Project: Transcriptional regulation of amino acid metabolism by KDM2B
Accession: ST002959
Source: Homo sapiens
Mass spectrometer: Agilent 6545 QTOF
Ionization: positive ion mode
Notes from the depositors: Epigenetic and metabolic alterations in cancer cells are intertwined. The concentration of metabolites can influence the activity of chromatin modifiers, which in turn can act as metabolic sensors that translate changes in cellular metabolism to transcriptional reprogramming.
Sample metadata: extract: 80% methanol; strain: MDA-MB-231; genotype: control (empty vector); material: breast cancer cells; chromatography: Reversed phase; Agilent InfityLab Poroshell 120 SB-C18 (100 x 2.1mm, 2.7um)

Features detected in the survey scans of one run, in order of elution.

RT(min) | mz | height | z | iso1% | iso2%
1.61 | 178.086 | 6.8e5 | - | - | -
1.61 | 288.195 | 2.9e5 | - | - | -
1.61 | 762.093 | 2.6e5 | - | - | -
1.61 | 234.144 | 2.3e5 | - | - | -
1.61 | 291.118 | 2.2e5 | - | - | -
1.61 | 185.076 | 2.0e5 | - | - | -
1.61 | 176.092 | 1.8e5 | - | - | -
1.62 | 112.051 | 1.5e6 | - | - | -
1.62 | 352.054 | 9.4e5 | - | - | -
1.62 | 150.055 | 6.8e5 | - | - | -
1.62 | 228.097 | 6.3e5 | - | - | -
1.62 | 132.958 | 5.7e5 | - | - | -
1.62 | 143.034 | 3.6e5 | - | - | -
1.62 | 359.521 | 3.5e5 | - | - | -
1.62 | 300.120 | 3.4e5 | - | - | -
1.62 | 664.617 | 3.1e5 | - | - | -
1.62 | 696.141 | 2.8e5 | - | - | -
1.62 | 277.103 | 2.5e5 | - | - | -
1.62 | 691.075 | 2.3e5 | - | - | -
1.63 | 134.117 | 1.4e6 | - | - | -
1.63 | 671.148 | 1.0e6 | - | - | -
1.63 | 993.181 | 9.7e5 | - | - | -
1.63 | 139.050 | 6.6e5 | - | - | -
1.63 | 513.062 | 3.1e5 | - | - | -
1.63 | 163.060 | 2.8e5 | - | - | -
1.63 | 118.942 | 1.8e5 | - | - | -
1.63 | 113.035 | 1.8e5 | - | - | -
1.65 | 346.045 | 1.4e6 | - | - | -
1.65 | 946.726 | 6.2e5 | 2 | 118 | -
1.65 | 1100.267 | 4.8e5 | 2 | 134 | -
1.65 | 1124.738 | 4.0e5 | - | - | -
1.65 | 215.081 | 3.7e5 | - | - | -
1.65 | 429.154 | 2.9e5 | - | - | -
1.66 | 339.105 | 6.7e5 | - | - | -
1.66 | 639.153 | 4.5e5 | - | - | -
1.66 | 397.164 | 3.5e5 | - | - | -
1.66 | 583.203 | 2.9e5 | - | - | -
1.67 | 162.022 | 1.4e6 | - | - | -
1.67 | 647.163 | 9.7e5 | 1 | 27 | -
1.67 | 1075.798 | 8.4e5 | 2 | 101 | -
